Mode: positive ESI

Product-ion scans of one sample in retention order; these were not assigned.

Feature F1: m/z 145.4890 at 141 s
87.9410 17,
88.9548 18,
89.9531 13,
97.9594 23,
100.9359 15,
100.9535 16,
101.9843 11,
103.9127 9,
104.0081 8,
106.0051 35,
106.9638 51,
107.0494 13,
107.0646 14,
107.9643 13,
115.9674 96,
116.9369 9,
117.9433 12,
120.9404 17,
121.9603 12,
124.0150 12,
124.9733 17,
125.0790 8,
125.9731 15,
128.0185 9,
128.9570 15,
133.9625 16,
133.9818 100,
134.1567 6,
134.9439 12,
134.9824 15,
135.0526 16,
138.9543 11,
140.9627 13,
141.9521 8,
142.9854 40

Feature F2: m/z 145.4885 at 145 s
97.9609 59,
97.9924 18,
104.0083 20,
106.0034 26,
106.9640 45,
107.0481 22,
107.9643 15,
115.9708 53,
116.9325 16,
117.0717 13,
119.9575 14,
122.0236 15,
124.0166 24,
124.9740 20,
126.1340 5,
126.9718 19,
127.0565 16,
127.0723 6,
128.0523 20,
129.0587 19,
133.9801 100,
134.9430 45,
134.9815 24,
142.9846 42

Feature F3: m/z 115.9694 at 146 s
88.5074 71,
98.7267 100,
100.9919 64,
110.9752 70,
115.9703 93

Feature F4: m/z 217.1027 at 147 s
97.9945 41,
101.9521 86,
106.0702 43,
115.9803 39,
116.9318 55,
119.9641 35,
122.9469 32,
125.9843 57,
128.0455 41,
131.9757 45,
134.0622 28,
134.9431 35,
136.9348 45,
140.9603 40,
144.0811 87,
145.0801 100,
154.9064 28,
155.0625 41,
161.9576 46,
166.9341 42,
168.9225 37,
170.0963 36,
174.8636 38,
174.8952 36,
174.9756 94,
176.9435 36,
176.9864 63,
177.0653 48,
179.9209 29,
180.9180 41,
184.9503 53,
187.9067 39,
194.9484 55,
195.0723 41,
196.9195 37,
201.9644 29

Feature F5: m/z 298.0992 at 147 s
103.0200 44,
107.0893 37,
115.9611 48,
131.1084 31,
134.9393 35,
135.0109 39,
136.0625 95,
152.9582 39,
165.0929 51,
169.9146 39,
177.9027 42,
194.9200 42,
199.0618 38,
200.0993 51,
203.9179 45,
210.9777 41,
212.9200 38,
222.8713 34,
222.9486 32,
230.9307 54,
239.9402 56,
241.9389 38,
249.1174 35,
250.9048 37,
255.0038 31,
257.3195 44,
260.8991 58,
261.9243 37,
262.9818 48,
267.8777 47,
268.8852 44,
269.9225 45,
272.9147 38,
278.9065 100,
279.9021 35,
295.8966 34

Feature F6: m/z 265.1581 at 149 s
103.0526 44,
110.0672 30,
111.9607 38,
114.0594 33,
117.0459 31,
119.0742 29,
120.0830 100,
121.0859 54,
137.0652 29,
144.0822 35,
147.0910 30,
170.9607 55,
182.9442 56,
184.0258 33,
188.9147 27,
191.9494 35,
194.9109 36,
198.1026 28,
198.9326 31,
199.0085 31,
200.9238 27,
200.9477 27,
208.9417 29,
210.8910 32,
215.9556 28,
217.1007 31,
219.1169 28,
222.0461 31,
225.8972 35,
230.9291 43,
234.0822 30,
234.9386 32,
236.9194 31,
239.9340 33,
248.9384 28,
250.9268 33

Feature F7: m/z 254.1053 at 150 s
50.0210 26,
94.0301 27,
138.0900 31,
144.9291 27,
145.0202 34,
151.9311 30,
160.9233 28,
161.9120 28,
174.9477 26,
183.9178 43,
185.9069 38,
185.9368 36,
187.9149 30,
191.9441 31,
194.9194 32,
194.9472 30,
197.9094 31,
198.9335 44,
199.9185 27,
200.9274 88,
201.9366 26,
203.9065 29,
208.9278 27,
212.9168 58,
216.9316 94,
217.9442 34,
218.9401 69,
218.9638 30,
223.9243 28,
230.9272 49,
234.9479 100,
235.9413 65,
237.9498 30,
240.9215 27,
240.9431 32,
248.9486 27

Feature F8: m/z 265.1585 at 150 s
96.9275 26,
103.0537 42,
115.9739 28,
116.9307 47,
120.0834 100,
128.0816 29,
134.9435 28,
135.0341 36,
137.0466 26,
141.0690 25,
155.9534 33,
168.9302 28,
170.9643 24,
176.0921 37,
180.9502 32,
191.9439 31,
194.9139 28,
196.9363 28,
199.0450 29,
200.9294 33,
202.9953 25,
203.9150 25,
208.9302 30,
215.9352 25,
216.9277 32,
216.9500 30,
219.9367 32,
222.9426 40,
226.9034 33,
231.9495 41,
235.9524 28,
242.9119 37,
252.9286 30,
254.9661 25,
259.1104 31,
262.9172 31

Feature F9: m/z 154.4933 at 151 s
88.9536 23,
96.9922 17,
97.9589 24,
98.9780 24,
106.9641 95,
107.0296 18,
109.0672 14,
110.9752 14,
111.0108 13,
111.0779 21,
112.0639 18,
113.0097 13,
113.9616 18,
115.9689 49,
116.9315 23,
118.9346 20,
119.0851 16,
120.0513 17,
120.9382 24,
124.9737 69,
124.9944 11,
125.9922 28,
133.0249 18,
133.9795 100,
134.9441 69,
135.9491 16,
136.8905 12,
136.9406 40,
138.9512 17,
142.9857 25,
152.9543 56

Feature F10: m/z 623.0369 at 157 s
282.0772 67,
284.9154 17,
351.8683 31,
364.1741 62,
376.2975 55,
406.8640 56,
410.8560 60,
413.9923 71,
429.0486 52,
437.8158 58,
448.8615 96,
449.8825 43,
472.0314 69,
484.3122 100,
498.1179 78,
507.8390 53,
508.7498 52,
508.7992 45,
515.1576 79,
519.7799 40,
524.8969 64,
525.0109 65,
526.4117 73,
528.7797 22,
531.6071 82,
544.9498 86,
546.9412 42,
548.7999 44,
554.9432 84,
555.8109 23,
560.7672 57,
562.7766 53,
598.5286 26,
598.9279 67,
599.7269 27,
621.2988 53

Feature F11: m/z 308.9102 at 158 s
111.0570 51,
113.0572 62,
129.0994 60,
156.0827 56,
157.0713 58,
173.0131 54,
176.0525 72,
206.9815 60,
207.0560 61,
211.1126 94,
212.0399 61,
215.8901 56,
217.1007 51,
220.9413 59,
222.8927 51,
231.9356 58,
233.8995 58,
242.9026 55,
244.9416 61,
255.9008 55,
258.9149 65,
260.9138 100,
260.9441 58,
261.9532 51,
267.9168 60,
268.2296 61,
269.9240 63,
270.9220 59,
274.0562 59,
284.9389 51,
290.9026 60,
291.1742 60,
296.9245 64,
297.9027 63,
299.8949 72,
307.1654 57

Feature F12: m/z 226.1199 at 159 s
97.9944 18,
101.9521 18,
102.0667 19,
114.9602 20,
117.9649 18,
120.9557 18,
126.0558 35,
134.9453 23,
139.0294 19,
139.0810 20,
140.0878 21,
142.9592 20,
143.9652 19,
148.9725 17,
152.0841 28,
153.9715 21,
155.9211 20,
156.0280 19,
158.0256 21,
158.9694 27,
162.9324 31,
163.1273 18,
164.9280 20,
166.0943 22,
168.1065 22,
168.9354 19,
168.9570 22,
169.9419 19,
173.9332 21,
181.1501 32,
191.9468 22,
199.9951 19,
200.9501 23,
208.1117 100,
209.1131 21,
226.1196 53

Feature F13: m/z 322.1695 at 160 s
108.0408 29,
134.9439 43,
136.0698 32,
149.0842 29,
154.1271 32,
158.1307 33,
185.9096 29,
187.1137 29,
189.9913 33,
199.9613 30,
201.0548 29,
206.8891 36,
214.1141 30,
221.9216 35,
222.9337 37,
224.8903 31,
225.9540 30,
231.9343 35,
235.9341 42,
242.1340 32,
243.9055 39,
248.1947 33,
260.9155 61,
262.8947 34,
265.8717 39,
269.9218 100,
271.0139 38,
271.9057 40,
276.2118 34,
281.9703 30,
282.9034 31,
290.9047 60,
293.9348 33,
301.1300 31,
312.9443 31,
318.8940 32

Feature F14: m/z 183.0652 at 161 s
88.9517 52,
89.9568 41,
97.9566 58,
97.9698 84,
97.9904 55,
98.9572 48,
100.9359 51,
101.9481 49,
102.9417 42,
106.9628 52,
113.9638 38,
114.9602 38,
115.9718 92,
116.9352 51,
119.9575 49,
121.9537 41,
124.9769 63,
128.9389 38,
133.9785 88,
134.9431 91,
134.9786 54,
136.9331 50,
140.9623 65,
142.9837 100,
143.9485 39,
148.9482 41,
150.9512 55,
152.9582 41,
155.8987 47,
158.9777 50,
162.9824 39,
169.8965 38,
171.0059 36,
172.9791 53,
173.9699 55,
176.9818 72

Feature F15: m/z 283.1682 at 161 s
102.0650 12,
118.0492 16,
120.0622 15,
129.0994 12,
135.9491 12,
136.9767 14,
150.0871 13,
155.0426 13,
160.9082 12,
160.9865 16,
164.0895 12,
164.1099 12,
166.0353 14,
171.0396 12,
183.1152 100,
184.0096 13,
185.1235 13,
191.9467 12,
199.0396 21,
200.9814 14,
201.9305 13,
203.9349 13,
206.8834 14,
210.0508 15,
215.8873 17,
216.8867 18,
217.0416 22,
222.1351 12,
224.8962 13,
230.9322 15,
244.9447 14,
245.0226 17,
251.8767 12,
253.0973 13,
269.9260 30,
283.1700 54

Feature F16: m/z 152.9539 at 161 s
107.0049 39,
116.9337 100,
117.0566 25,
122.0284 15,
134.9433 93,
135.0997 44,
136.1068 39,
136.9418 67,
139.9743 46,
152.9523 78

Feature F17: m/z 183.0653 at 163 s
88.9536 29,
97.9589 49,
97.9917 19,
101.9490 21,
102.9695 24,
103.0543 17,
106.9637 24,
107.0481 17,
115.9696 22,
116.0061 25,
116.9319 55,
116.9748 16,
117.9303 16,
118.0665 21,
118.9420 17,
119.0568 17,
122.9512 46,
124.9722 32,
125.0478 19,
125.9776 28,
133.9779 100,
134.9453 41,
135.9545 27,
140.9651 18,
142.9862 40,
145.9612 24,
152.9545 20,
153.9764 23,
154.9187 23,
154.9609 46,
156.9716 16,
160.9284 23,
170.9617 24,
174.9858 21,
175.0241 23,
176.9806 24

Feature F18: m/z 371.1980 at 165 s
101.9509 28,
120.0818 13,
121.0652 20,
124.0616 13,
151.0652 14,
151.0835 13,
154.0653 14,
160.9904 13,
177.0680 14,
177.1156 14,
181.0626 13,
192.1204 15,
205.1417 14,
209.0281 12,
223.0377 14,
224.1024 13,
230.9292 13,
238.1525 12,
239.0771 15,
245.1091 13,
246.0454 12,
250.1142 13,
267.1681 12,
281.8533 12,
285.8837 14,
304.1149 14,
308.9961 14,
313.2119 13,
324.3619 18,
327.8769 13,
332.8651 13,
336.8821 16,
337.1891 13,
353.1905 12,
355.1574 17,
371.1985 100

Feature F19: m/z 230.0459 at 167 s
97.9707 32,
101.9521 53,
115.9696 35,
116.9327 30,
118.0643 33,
124.0771 30,
132.0741 32,
132.9286 26,
134.9429 33,
140.9674 30,
141.0238 100,
141.0690 31,
150.9172 29,
159.0357 95,
164.1099 30,
165.0519 28,
166.0122 32,
166.9804 27,
168.9237 48,
170.0417 30,
170.9487 38,
172.9084 28,
175.0485 29,
177.0427 40,
181.0385 30,
182.0683 27,
183.0282 26,
183.0907 44,
186.1186 29,
195.0525 27,
203.9974 29,
206.0141 48,
210.0594 29,
212.9210 28,
214.9215 31,
226.1148 28

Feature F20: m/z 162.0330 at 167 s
97.9562 49,
97.9915 35,
101.0118 26,
106.9646 27,
110.0119 24,
116.0502 100,
116.9334 61,
117.0581 40,
122.0605 25,
123.0723 26,
124.9772 59,
125.0033 24,
127.9419 29,
132.0215 30,
133.0525 31,
133.9810 40,
134.9441 28,
136.9464 43,
139.9908 24,
141.0265 43,
142.0195 50,
142.9851 51,
143.9962 26,
144.0479 81,
145.0511 44,
146.0611 82,
148.0398 50,
148.9974 25,
149.0505 46,
151.0566 29,
159.0349 45

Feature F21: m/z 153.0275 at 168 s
95.0460 25,
97.9688 27,
97.9964 25,
100.0023 26,
100.9519 22,
111.0171 32,
112.0070 28,
114.0573 31,
116.0039 23,
116.0254 22,
116.0511 21,
116.9320 100,
117.0620 54,
118.0600 21,
119.0156 28,
119.0655 27,
120.9951 23,
122.0636 29,
124.0062 28,
134.9426 56,
135.0294 26,
136.1142 28,
136.9394 21,
136.9744 25,
142.0208 36,
144.0474 50,
145.0561 27,
146.0605 50,
149.9871 19

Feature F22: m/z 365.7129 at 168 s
109.0797 47,
129.1059 93,
130.0963 50,
156.0752 41,
178.0996 38,
187.0674 38,
213.0728 43,
217.0772 40,
220.1463 40,
223.1110 47,
228.1732 100,
246.0157 52,
250.0197 40,
255.1182 46,
257.9679 50,
259.0815 41,
264.0867 41,
274.1221 48,
279.0105 44,
282.0309 78,
290.0038 49,
291.9626 41,
298.1741 41,
302.9285 41,
303.1433 49,
305.0660 61,
307.8567 41,
321.1568 41,
327.1198 41,
331.8927 44,
338.0960 47,
342.1443 40,
343.0781 59,
349.1455 57,
351.1249 57,
364.1949 51

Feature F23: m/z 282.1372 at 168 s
91.0558 27,
98.0969 29,
100.0791 32,
111.0570 37,
119.0479 29,
123.0451 41,
123.1213 28,
127.0992 25,
129.0986 25,
132.0705 27,
134.9439 35,
137.0637 42,
141.0211 56,
149.0728 25,
150.0934 34,
150.1129 51,
159.0348 61,
161.1089 28,
162.0565 35,
162.9443 27,
165.0568 100,
172.9634 32,
177.0449 38,
178.0509 27,
178.0863 26,
193.0152 31,
199.1039 30,
202.0195 34,
204.9451 28,
209.0712 25,
217.0401 25,
225.0664 27,
230.9352 31,
246.9735 31,
252.0283 28,
268.8982 27

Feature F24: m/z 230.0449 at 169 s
95.0654 30,
114.9709 27,
116.9748 25,
135.9584 25,
139.0059 27,
141.0223 100,
144.0416 29,
146.9173 27,
150.0432 33,
150.1066 28,
154.0703 29,
158.9727 39,
159.0367 83,
160.0407 30,
161.0041 28,
164.9295 32,
166.9315 47,
170.0184 27,
174.9899 28,
177.0470 90,
177.0918 26,
178.0506 34,
178.0863 25,
183.0955 28,
186.0508 32,
186.1050 25,
186.9721 25,
191.9467 33,
194.9152 25,
199.0730 28,
200.9560 29,
205.0819 36,
212.9206 25,
219.0521 27,
220.0341 26,
226.0438 45

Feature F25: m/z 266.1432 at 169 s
110.0713 36,
122.0614 61,
134.0322 36,
134.9469 39,
136.0814 35,
138.0923 41,
138.9355 34,
141.0240 35,
143.9867 42,
146.9993 34,
147.0331 35,
148.0771 100,
149.0526 51,
155.0013 41,
159.0363 79,
161.0900 34,
164.1303 38,
169.0699 35,
175.0478 38,
177.0470 97,
177.1368 61,
180.1047 80,
185.9042 43,
186.9095 35,
190.0791 35,
195.0602 51,
196.1383 34,
202.9783 35,
217.0441 34,
220.1286 38,
221.9334 36,
222.9456 39,
230.9382 40,
233.0267 39,
251.1160 38,
262.0370 46

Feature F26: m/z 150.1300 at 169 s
100.9558 17,
105.0601 17,
106.0005 17,
107.0763 15,
115.0520 18,
116.0232 17,
116.9341 15,
117.0674 10,
117.9325 16,
118.0730 17,
118.9656 18,
120.0807 32,
120.9361 21,
132.0855 15,
134.0986 100,
134.1244 18,
134.1429 6,
134.9434 17,
135.1056 100,
135.1520 4,
136.1098 36,
136.9790 21,
137.1072 13,
138.9637 5,
150.1331 14

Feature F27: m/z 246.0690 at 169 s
91.0569 20,
106.0169 25,
117.0372 23,
124.0084 21,
124.0896 25,
129.0298 20,
133.0204 23,
134.0678 20,
138.0877 22,
139.0341 20,
140.9839 21,
141.0229 36,
147.0910 22,
154.0241 23,
156.1001 21,
159.0358 100,
160.0812 22,
163.0612 20,
164.0717 21,
166.1020 20,
168.9276 36,
176.0366 23,
176.9117 21,
177.0444 20,
186.0155 20,
186.0942 21,
192.0377 25,
195.0556 21,
195.1179 25,
198.9298 20,
198.9635 20,
203.9193 23,
212.9218 49,
222.9486 24,
226.9063 23,
233.0237 20

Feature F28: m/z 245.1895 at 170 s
91.0531 30,
97.9904 65,
111.0850 30,
112.0028 34,
112.9991 31,
123.0838 33,
124.0328 30,
126.0558 47,
134.0991 33,
139.0059 33,
141.0231 54,
145.0585 31,
152.9532 32,
154.0777 31,
155.0154 36,
159.0327 100,
160.0535 32,
165.0699 31,
170.9617 40,
172.9110 33,
177.0465 49,
181.9850 42,
185.9015 37,
185.9965 44,
195.0500 40,
200.0570 32,
200.9250 31,
202.0578 35,
202.9556 35,
206.0092 37,
212.9247 35,
214.0908 48,
230.8687 32,
230.9386 35,
237.0174 30,
240.9386 61

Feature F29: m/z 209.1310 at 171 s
88.9554 34,
93.0584 38,
97.9609 36,
106.0681 34,
106.9666 56,
116.0489 35,
116.9331 83,
119.0612 62,
120.0186 37,
122.9496 91,
124.9790 41,
130.0645 32,
132.9332 35,
133.0709 37,
133.9828 39,
135.0927 79,
139.0928 34,
140.9611 100,
142.9902 44,
144.0440 35,
147.0638 33,
152.9614 37,
153.9690 32,
156.9716 39,
158.9725 40,
159.0379 34,
160.9107 53,
161.9525 39,
163.0586 34,
163.9621 36,
166.9701 33,
176.9842 82,
177.9775 36,
185.9286 31,
190.0434 36,
194.9093 44

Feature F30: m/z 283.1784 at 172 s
110.1006 56,
111.0696 58,
122.0878 69,
124.0882 53,
124.9944 83,
131.0628 57,
134.9439 56,
135.0929 62,
138.0923 56,
141.0212 59,
141.0813 54,
142.1584 54,
149.1255 57,
150.0846 57,
159.0390 57,
161.0243 64,
162.1096 70,
183.0417 65,
194.1200 100,
200.9475 64,
201.9503 63,
211.0355 70,
215.8942 58,
216.9237 60,
222.1440 56,
223.0793 76,
224.8903 57,
230.9352 58,
233.8964 57,
235.1491 59,
237.9283 55,
239.9248 60,
252.9390 93,
260.9130 66,
269.9208 96,
275.0818 56

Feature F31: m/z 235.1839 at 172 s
111.0549 42,
115.0541 42,
120.0905 56,
121.0845 51,
122.0834 41,
124.9744 49,
130.0713 42,
134.0990 43,
134.9393 55,
138.9496 45,
148.0775 46,
149.0807 48,
149.1109 50,
150.0407 57,
151.0443 43,
154.0950 42,
157.0239 49,
160.0384 46,
161.0597 45,
163.0612 50,
164.9264 52,
183.9502 51,
190.9031 43,
191.9467 100,
194.9139 46,
196.9079 45,
196.9379 52,
198.9182 85,
200.9259 86,
204.9479 47,
209.1086 50,
214.9536 43,
216.9336 72,
222.9456 59,
227.0340 48,
232.9667 49

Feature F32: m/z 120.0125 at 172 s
99.9903 44,
103.0523 41,
106.0692 100,
107.0790 56

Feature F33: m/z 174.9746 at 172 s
90.9790 27,
91.0550 27,
115.0051 36,
115.9675 22,
116.9337 21,
116.9384 26,
118.0643 31,
119.0894 31,
120.9396 30,
120.9667 35,
121.0017 20,
122.9466 24,
124.0051 21,
133.9792 27,
134.9473 38,
138.9522 85,
139.9496 27,
140.8752 23,
140.9603 32,
142.0707 22,
146.0309 24,
147.0886 23,
152.9483 26,
153.0197 32,
154.0802 19,
156.9642 57,
157.0215 44,
157.9605 27,
158.0581 26,
158.9700 32,
162.0310 31,
164.0411 23,
167.9642 23,
170.9669 32,
172.9582 20,
174.9753 100

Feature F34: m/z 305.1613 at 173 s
90.0626 15,
103.0583 15,
107.0522 19,
122.0614 15,
123.0970 16,
127.0880 19,
139.0646 16,
147.9927 19,
153.0222 17,
153.0468 14,
156.0802 14,
158.0618 16,
166.9649 14,
174.0644 15,
179.9450 18,
182.0280 17,
188.0704 16,
195.0528 15,
200.0542 16,
201.0886 28,
202.1059 22,
204.9081 16,
208.9245 18,
209.0277 15,
214.0914 22,
214.9303 21,
216.0668 16,
227.8907 18,
231.9313 15,
237.8862 28,
247.9001 15,
248.9415 24,
261.1389 16,
263.9092 22,
296.1637 15,
305.1622 100

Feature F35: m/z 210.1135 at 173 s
96.0400 26,
97.9570 30,
98.0594 20,
98.9542 26,
106.9547 23,
115.9687 46,
120.9549 33,
122.9509 62,
123.0948 23,
124.9755 91,
125.0879 20,
126.9713 25,
127.9419 20,
130.0758 29,
132.0260 21,
132.0832 21,
133.9804 21,
134.0613 24,
134.9422 26,
134.9777 21,
140.9596 81,
141.9545 21,
142.9872 35,
144.0870 23,
150.0359 21,
154.9619 30,
157.0215 21,
158.9724 100,
159.9729 22,
163.9646 44,
164.0436 21,
168.9675 25,
171.1205 22,
176.9801 41,
182.9851 25,
197.0955 20

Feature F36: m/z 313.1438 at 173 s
95.0712 54,
101.0603 97,
120.0828 51,
133.1007 71,
136.0773 70,
149.0721 68,
150.0785 71,
150.0929 58,
162.0184 57,
172.8378 58,
176.0578 60,
177.0441 49,
177.1441 80,
178.1501 58,
183.1036 56,
186.0942 49,
193.1093 49,
194.0500 75,
195.1501 100,
196.1056 57,
198.9130 51,
203.0662 49,
208.0979 79,
209.1067 74,
212.0631 69,
225.9241 55,
232.0950 82,
234.1644 54,
236.0928 62,
242.9224 60,
258.8970 51,
260.9215 68,
271.1524 53,
276.9149 85,
278.9095 65,
296.9163 52

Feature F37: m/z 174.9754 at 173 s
88.9554 17,
95.9757 17,
100.9939 15,
106.9678 20,
109.0547 16,
110.9794 22,
116.9296 16,
120.9445 21,
121.0674 17,
122.9514 100,
123.0175 20,
124.9722 20,
128.0590 16,
133.9838 21,
134.9474 19,
138.0269 18,
138.0923 24,
138.9545 34,
140.9613 54,
141.0206 17,
142.9888 20,
144.0655 20,
146.9728 15,
148.0121 15,
148.0411 15,
150.9563 21,
152.0071 16,
152.9532 29,
153.9591 20,
156.9613 76,
158.0706 15,
158.9702 31,
159.9578 16,
168.9639 16,
170.9591 26,
174.9730 66

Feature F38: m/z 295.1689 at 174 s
102.0612 21,
107.0419 20,
117.9562 19,
120.0578 21,
121.0499 20,
123.9708 21,
126.9915 19,
129.1027 34,
130.0418 20,
133.0892 21,
134.0605 32,
135.9491 29,
136.0765 100,
138.0339 19,
138.0644 19,
146.0814 20,
146.0983 19,
147.0947 19,
150.0139 21,
158.0981 19,
161.0597 25,
164.1129 19,
172.0746 21,
178.1315 21,
186.1295 22,
187.0467 19,
194.0479 20,
204.1268 22,
212.9247 20,
214.0355 21,
218.0841 21,
237.1472 20,
261.9165 20,
269.9372 23,
291.9388 20,
293.1559 19

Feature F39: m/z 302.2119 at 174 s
127.0588 50,
134.0576 48,
135.0734 57,
139.0896 50,
142.1205 51,
156.0603 50,
159.0817 49,
167.1012 60,
178.1034 48,
185.0910 52,
187.1202 54,
191.0709 52,
192.0901 51,
192.9987 55,
194.0507 47,
195.0547 59,
196.0491 53,
197.0480 49,
202.1115 53,
202.9414 50,
217.0391 97,
218.0841 47,
225.0753 48,
226.1114 58,
227.8898 64,
233.9177 48,
242.9026 57,
245.8956 55,
246.0548 49,
248.9997 52,
249.1174 48,
263.9094 100,
275.1874 52,
286.0655 49,
292.9019 52,
300.1478 48

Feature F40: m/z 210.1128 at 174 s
88.9517 30,
102.9472 24,
106.9639 53,
115.9686 85,
116.9345 26,
122.0614 23,
122.9482 61,
125.0252 25,
125.0545 31,
125.9731 50,
132.0489 26,
132.9928 23,
133.9816 72,
134.1037 26,
134.8283 26,
134.9440 37,
135.1035 24,
140.9617 100,
141.0761 30,
142.0422 29,
142.9835 89,
143.9437 27,
144.0846 24,
144.9626 27,
153.9665 24,
154.9584 25,
156.9791 25,
158.9703 63,
162.0509 24,
162.0868 26,
163.9621 26,
172.9689 25,
176.9844 48,
186.0562 24,
194.9188 37,
195.9126 25
